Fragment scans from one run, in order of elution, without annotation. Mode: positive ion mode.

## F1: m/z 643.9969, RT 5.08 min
mz: 159.0743 177.0493 201.0058 210.8894 211.1399 223.1478 226.1754 254.1124 262.0350 311.9459 342.0777 373.9616 392.3018 401.0883 419.1720 455.2299 471.3408 474.9940 480.0223 500.6670 509.2192 530.0180 538.5667 540.0061 546.4634 555.0161 562.0292 564.0502 578.0193 599.9808 602.0534 609.9600 622.0317 623.0292 641.0072 642.0074
Relative intensity: 223 268 223 214 241 223 223 250 232 223 348 294 241 339 259 250 285 241 285 241 241 223 223 232 214 250 250 241 223 214 597 250 410 312 999 321

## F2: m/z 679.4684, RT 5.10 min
mz: 99.9855 133.0969 136.9207 140.0668 148.0446 167.9854 180.9271 212.0291 233.0609 237.1391 247.0196 252.9685 265.9711 269.0418 271.7918 283.0297 301.9217 351.9684 401.2493 408.0011 421.0008 457.3005 492.8427 512.8971 517.5278 565.0588 579.5908 607.6616 611.9915 636.2482 637.0794 641.9235 650.9227 656.1285 659.2675 679.4587
Relative intensity: 44 46 54 36 50 54 40 56 44 48 40 38 64 36 54 38 40 42 38 44 40 54 40 40 44 68 42 52 44 66 60 44 56 40 62 999

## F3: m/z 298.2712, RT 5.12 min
mz: 84.9608 93.0687 95.0488 95.0832 99.0777 116.0015 121.0998 123.1179 134.1009 158.8930 158.9232 161.1375 165.1291 189.1231 191.1068 195.1355 205.0447 212.9986 214.8704 222.2243 242.0966 248.9532 250.2501 250.9385 255.9884 256.2631 261.2174 265.9697 268.1148 277.0271 279.2328 279.9856 280.2209 280.2639 281.2695 298.2736
Relative intensity: 71 81 104 62 97 71 152 84 101 104 78 75 101 84 62 84 71 91 65 143 84 71 126 227 133 75 123 101 65 71 159 65 97 999 221 198

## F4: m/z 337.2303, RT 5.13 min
mz: 86.0608 118.0475 138.0125 171.9432 184.0300 206.9296 221.0272 221.9172 234.0885 276.9811 293.9543 297.0132 297.2464 331.2029 337.2307
Relative intensity: 74 67 48 58 43 48 48 46 48 50 50 48 65 62 999

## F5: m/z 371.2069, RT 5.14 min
mz: 99.9849 100.9779 156.0117 221.9778 243.9382 247.9334 263.9460 271.9330 276.9720 292.8536 299.9869 327.9611 332.3878 333.9417 337.9993 338.9995 340.9987 347.9938 349.0005 355.9492 358.0053 369.2785
Relative intensity: 487 410 397 384 923 474 743 564 410 448 384 679 538 384 474 999 410 923 974 384 641 756

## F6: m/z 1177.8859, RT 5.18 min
mz: 135.1156 175.1471 177.1310 181.1238 189.1627 195.1374 201.1604 215.1772 221.1498 229.1920 243.2143 257.2230 275.2000 289.2162 321.2559 339.2628 340.2686 357.1805 357.2771 358.2237 358.2806 359.2794 375.2898 376.2948 393.2996 749.5781 767.5775 785.4670 785.5922 786.6008 787.6016 788.6061
Relative intensity: 13 27 10 16 16 22 22 15 12 20 12 13 32 13 13 21 13 13 999 10 276 31 130 22 15 23 13 13 366 224 62 10

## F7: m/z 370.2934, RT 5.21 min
mz: 85.0303 87.0316 189.1657 191.1765 221.1332 245.9431 247.9298 266.9837 268.9638 270.9210 297.0012 339.0092 339.3704 348.9970 356.2241 358.0036 360.0140 368.2863 370.2906
Relative intensity: 507 101 95 140 92 95 110 101 104 95 125 113 149 295 152 203 179 92 999

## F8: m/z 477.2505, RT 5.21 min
mz: 134.9582 140.9408 140.9867 145.0286 156.1384 158.0699 167.0175 172.0560 207.0155 244.0043 246.9671 290.0979 313.1478 329.0332 334.0354 357.2943 358.2666 388.9084 395.2200 396.9624 404.0272 405.1500 413.2386 423.1630 428.2031 430.1737 431.2473 432.2607 435.0841 445.7106 449.2527 450.2659 453.2523 467.2622 469.2814 472.2797
Relative intensity: 84 127 94 77 84 97 127 94 74 80 87 104 74 70 70 77 74 70 117 90 84 77 194 94 77 87 251 127 114 94 999 298 107 84 131 114

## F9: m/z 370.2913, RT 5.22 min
mz: 83.0902 85.0300 100.9739 120.9774 138.9922 247.9320 265.9422 268.2607 268.9186 312.9332 327.9924 338.6634 348.0036 348.9989 350.0025 351.1970 353.9547 355.2626 358.0019 360.0126 370.2923
Relative intensity: 113 494 145 221 131 206 134 163 105 102 151 105 116 131 221 165 145 107 128 113 999

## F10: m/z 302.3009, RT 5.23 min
mz: 80.9391 88.0744 97.0941 99.9869 106.0879 119.0810 130.0781 144.9657 194.9180 223.1760 240.0587 243.0683 250.7186 263.0569 265.2180 268.0208 273.0605 279.0714 284.2970 291.1727 302.3015
Relative intensity: 76 66 87 69 160 76 94 55 104 94 80 111 83 97 69 135 59 132 187 97 999

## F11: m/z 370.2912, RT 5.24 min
mz: 85.0291 120.9784 127.1123 211.1122 235.1629 245.9339 247.9278 268.2642 269.2617 289.1837 297.9673 297.9928 311.2176 328.7356 337.9865 338.9933 347.9700 348.6881 350.0080 351.9661 358.0101 360.0057 367.0201 370.2939
Relative intensity: 154 91 93 108 81 96 240 131 96 78 81 78 101 96 88 98 91 83 136 93 154 255 131 999

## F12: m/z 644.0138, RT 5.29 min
mz: 166.0079 178.9564 179.0152 240.9587 242.0481 263.1412 269.9325 270.9565 285.9923 305.0923 319.0699 334.2086 336.8904 371.9752 376.1544 393.9715 413.9755 442.8593 471.4959 473.9139 507.1020 517.7495 518.1479 539.2922 540.0103 543.1827 548.8250 572.6674 581.1518 594.1074 602.0197 602.9639 640.9976 641.4847 641.9082 644.0120
Relative intensity: 60 48 43 50 51 37 50 51 57 57 60 41 37 37 39 71 41 48 43 57 46 53 62 39 39 43 60 39 80 44 193 41 295 60 50 999

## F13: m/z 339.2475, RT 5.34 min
mz: 121.0978 132.9860 135.0844 135.1174 158.9323 181.1191 221.1267 229.0325 240.0874 241.0596 247.1179 249.0387 257.2145 266.1480 270.1285 293.1328 293.2124 302.6852 305.8264 309.0459 310.8933 314.2061 337.0693 337.1036 337.2377 337.2955 339.2509
Relative intensity: 44 56 64 36 54 42 40 42 36 36 44 58 38 36 58 52 38 86 44 54 68 34 84 999 198 60 785

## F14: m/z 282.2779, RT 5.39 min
mz: 80.9442 83.0883 93.0719 95.0848 113.1289 121.1045 136.9310 149.1318 198.2384 209.1120 223.0763 237.0809 237.1515 242.9461 245.9814 247.2424 248.0440 252.2356 252.2681 256.9561 259.1086 260.0222 264.2644 265.1140 265.2587 269.1194 282.2754
Relative intensity: 52 55 55 127 67 70 62 70 60 57 40 67 50 52 90 65 62 67 67 55 45 72 40 75 70 47 999

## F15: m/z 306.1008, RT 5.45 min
mz: 95.0566 108.0551 109.0599 136.0839 137.0910 142.9948 164.1157 165.0415 170.9918 175.9494 179.0677 179.1420 185.0407 196.1411 215.0197 216.9984 222.8969 228.9022 233.0035 242.0881 245.0643 248.8455 257.9005 278.0657 278.0883 279.0740 283.0302 284.9370 303.9030 306.1049
Relative intensity: 32 28 36 62 28 46 169 26 40 40 36 32 23 34 54 21 23 33 22 28 33 34 19 29 29 50 21 23 30 999

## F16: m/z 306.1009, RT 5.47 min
mz: 95.0622 108.0572 109.0794 119.0657 124.9810 126.9752 128.9813 136.0900 137.0966 142.9903 151.0254 159.0269 164.0931 164.1169 165.1139 168.1094 182.9586 196.0676 196.1401 207.0822 210.9941 212.0674 218.1387 223.0650 239.0550 246.0414 261.8161 261.9986 267.8915 276.9288 278.0717 279.0735 292.9183 298.8234 303.9384 306.1010
Relative intensity: 25 30 13 11 18 8 9 24 13 15 14 13 10 224 18 8 17 11 17 9 8 8 10 8 10 15 15 9 10 8 20 7 11 9 9 999

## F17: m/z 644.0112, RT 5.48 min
mz: 109.0275 152.0334 160.9951 209.0520 211.8251 232.0761 249.8912 251.1113 287.1989 291.1202 301.0786 307.8939 316.3241 329.9580 332.9273 353.0042 505.2461 529.0107 530.1968 538.4776 540.5658 544.8214 546.2649 551.7822 556.4652 561.4634 572.9255 592.4503 595.0024 595.7903 598.9859 601.4781 602.0344 605.5245 641.0013 644.0044
Relative intensity: 52 72 52 50 56 59 52 59 72 50 61 80 52 56 48 72 48 52 76 67 59 54 54 54 61 61 54 78 65 59 65 52 145 54 61 999

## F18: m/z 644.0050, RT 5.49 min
mz: 165.9967 189.0508 199.0155 210.8883 227.9305 232.8920 233.9290 274.9679 279.8400 293.1388 293.9066 312.6785 321.8828 331.2010 331.9956 345.0208 354.1801 360.2147 394.8143 411.9071 413.3678 450.9425 496.9694 551.1337 566.0513 571.1216 577.0204 599.9887 602.0162 609.7226 611.4787 620.1093 635.3585 640.9393 640.9929 644.0128
Relative intensity: 44 41 37 42 37 58 76 36 52 37 44 47 39 39 49 42 42 49 57 37 42 37 63 45 49 37 42 45 143 49 52 76 52 50 123 999

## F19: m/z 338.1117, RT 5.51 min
mz: 81.0714 116.9959 140.0626 175.9949 195.1798 210.9645 216.9546 235.1688 257.0618 260.2345 279.1572 293.0229 296.1410 313.2092 315.8437 336.2868 338.1101
Relative intensity: 247 314 180 292 314 292 269 269 314 191 303 247 247 180 370 213 999

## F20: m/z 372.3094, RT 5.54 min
mz: 85.0306 88.0803 118.9844 138.9852 204.9627 207.0195 228.9102 245.9344 247.9258 250.9514 255.2323 264.2635 297.3519 321.0852 327.0194 330.0003 331.9474 344.1040 349.0063 350.9969 356.2185 356.3175 358.0078 358.7597 360.0065 370.2873 372.3064
Relative intensity: 218 100 90 74 77 74 82 195 249 82 92 85 80 128 80 80 72 77 416 82 87 128 198 77 134 128 999

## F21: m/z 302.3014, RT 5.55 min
mz: 81.0724 82.0723 83.0865 85.1067 94.0739 95.0870 97.1038 107.0838 109.1018 159.1177 173.9872 193.1931 194.9007 241.9660 242.0306 252.2634 253.1049 253.2691 253.8648 254.2609 254.2831 265.2503 267.2689 269.9249 275.1509 278.7042 280.9143 282.2001 282.2776 283.2156 283.2812 284.2901 285.3021 286.3011 300.2927 302.3024
Relative intensity: 39 29 21 35 24 24 21 25 24 20 34 20 34 25 20 172 52 38 26 35 40 24 21 23 27 21 21 38 999 28 391 442 36 25 42 461

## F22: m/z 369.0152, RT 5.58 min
mz: 85.0312 122.0299 157.0504 167.9408 206.2416 230.9258 243.9373 247.9319 268.0599 285.9296 287.9430 304.6915 307.9915 317.7048 331.9610 337.9911 339.2230 348.1795 348.7186 349.0001 367.1397
Relative intensity: 999 230 444 254 230 301 523 341 278 230 262 238 412 270 523 262 301 222 389 262 285

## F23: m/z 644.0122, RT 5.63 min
mz: 119.0851 120.0793 127.0339 161.0036 201.0038 218.8900 228.9051 229.9210 254.9243 258.8338 263.0825 271.8980 290.9393 320.9163 328.9001 329.1824 356.8788 368.1502 370.9774 375.2045 385.8659 415.0600 415.2081 461.1578 476.2032 480.3756 520.0116 550.9092 555.7137 561.9966 576.8887 602.0215 603.0242 616.6475 640.9966 644.0144
Relative intensity: 83 70 59 67 67 62 54 54 54 75 72 67 72 59 62 75 62 64 67 102 99 91 64 54 78 78 59 67 64 59 70 212 62 75 64 999

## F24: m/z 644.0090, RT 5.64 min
mz: 116.0753 119.0832 148.0023 152.9748 159.1188 177.1068 189.0052 214.0481 252.8900 255.0599 288.0134 327.0201 340.3028 342.0924 356.1227 371.0833 386.3090 394.8667 483.0993 491.9307 501.9019 504.9588 556.2876 557.2737 580.9909 583.1415 584.9946 598.4088 599.1158 602.0205 622.3805 623.1574 640.9327 641.0132 641.9993 644.0123
Relative intensity: 75 41 56 39 102 41 42 39 41 54 49 49 42 46 49 56 42 41 66 41 44 47 41 51 49 42 41 41 59 61 49 47 70 119 44 999

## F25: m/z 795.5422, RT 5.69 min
mz: 111.1152 131.0253 134.9212 136.9253 198.0818 223.9323 251.0631 306.7372 339.3364 342.0647 344.1682 371.0859 383.8370 387.0153 415.1045 439.3548 444.0285 450.7999 455.0652 475.2329 509.1093 521.0027 538.7889 539.9990 565.2973 610.9851 646.9995 667.4124 698.9911 709.4399 738.0450 747.0521 750.9871 760.2966 792.4349 795.5513
Relative intensity: 29 20 28 26 21 22 30 35 23 21 33 19 19 30 35 28 20 23 33 23 26 21 37 33 32 19 22 19 27 32 20 20 26 20 28 999

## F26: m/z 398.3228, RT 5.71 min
mz: 85.0303 86.0341 97.1062 115.9624 117.0922 133.9702 143.0129 150.0672 152.9757 177.9703 181.0105 197.0468 212.9094 238.1462 247.9327 261.9820 265.9474 289.0469 315.6582 339.1163 339.2453 346.9969 350.8112 353.2732 355.9482 356.0066 356.9984 366.9991 367.9094 369.2559 376.0318 377.0002 378.0069 379.2417 396.3080 398.3257
Relative intensity: 336 105 101 174 136 136 92 98 86 89 89 86 76 95 133 76 133 82 89 82 111 111 82 108 89 92 292 257 89 98 79 203 181 82 206 999

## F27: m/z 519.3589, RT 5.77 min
mz: 86.0996 104.1077 111.0840 124.9966 125.1301 126.0001 139.0700 175.0098 184.0718 185.0743 235.0837 245.2175 265.2565 284.2802 303.0640 337.2747 340.2828 350.4244 379.1654 384.8632 388.8348 407.0094 420.1745 444.0364 456.0133 461.0113 466.2161 471.7148 483.0335 496.7643 497.0294 501.1717 502.3304 505.3532 517.3007 517.4162
Relative intensity: 106 202 63 129 54 89 73 70 999 101 66 63 103 82 45 56 45 54 52 63 45 52 45 59 45 52 45 56 61 59 54 56 80 52 63 52

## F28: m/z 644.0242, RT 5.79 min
mz: 173.0935 219.0191 250.9390 268.9360 284.0779 325.9493 351.2091 386.2097 394.9065 407.9877 415.0372 439.1896 444.0070 466.2414 467.2758 502.2221 526.5522 527.8107 533.4390 539.2727 557.2739 567.1294 572.0029 582.2844 584.6455 616.2739 625.3831 635.0828 640.9686 641.0117 641.2714 641.3104 641.3831 641.5040
Relative intensity: 850 475 774 500 774 475 599 475 725 699 699 650 525 500 475 500 500 525 599 875 550 475 699 749 749 999 475 500 500 949 999 575 500 824

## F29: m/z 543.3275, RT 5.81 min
mz: 86.0971 91.0781 104.1088 105.1077 147.1157 167.1466 168.9695 184.0453 184.0668 195.0037 271.1105 275.9252 359.2074 368.0260 373.0178 403.7510 436.0576 438.1988 451.0794 472.3913 475.2000 483.2497 484.2488 484.8145 485.2356 486.2706 493.7101 499.5117 508.9237 520.9832 526.9954 539.8154 540.3271 541.2699 541.3208 543.3290
Relative intensity: 300 107 236 73 99 99 94 167 111 94 107 99 94 86 141 103 86 86 206 77 81 999 206 107 133 81 90 129 116 107 86 133 99 103 129 536

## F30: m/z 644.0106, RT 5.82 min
mz: 104.1028 105.1083 149.1089 161.0574 167.0104 189.0150 248.9762 279.2416 307.9604 311.1903 314.0356 337.2086 339.2746 355.1088 377.8446 391.9714 413.0711 439.2254 455.9957 473.1815 484.2413 498.7841 501.9626 506.7301 508.2414 539.2693 547.2457 582.3121 600.0076 602.0347 611.4847 623.4614 630.6017 641.0106 641.0756 644.0113
Relative intensity: 115 44 46 50 52 63 83 57 46 78 61 124 41 61 48 48 44 54 41 41 65 52 44 46 50 67 72 50 46 94 59 63 83 155 65 999

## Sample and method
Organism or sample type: Homo sapiens
Mass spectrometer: impact
Preparation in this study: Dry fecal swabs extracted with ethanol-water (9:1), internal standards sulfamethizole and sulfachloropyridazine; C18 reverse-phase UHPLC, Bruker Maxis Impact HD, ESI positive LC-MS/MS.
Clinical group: healthy
Extract: ethanol-water (9:1)
Method: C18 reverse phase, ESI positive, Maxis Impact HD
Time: day 12
Material: feces
Project: Malawi Legume Study
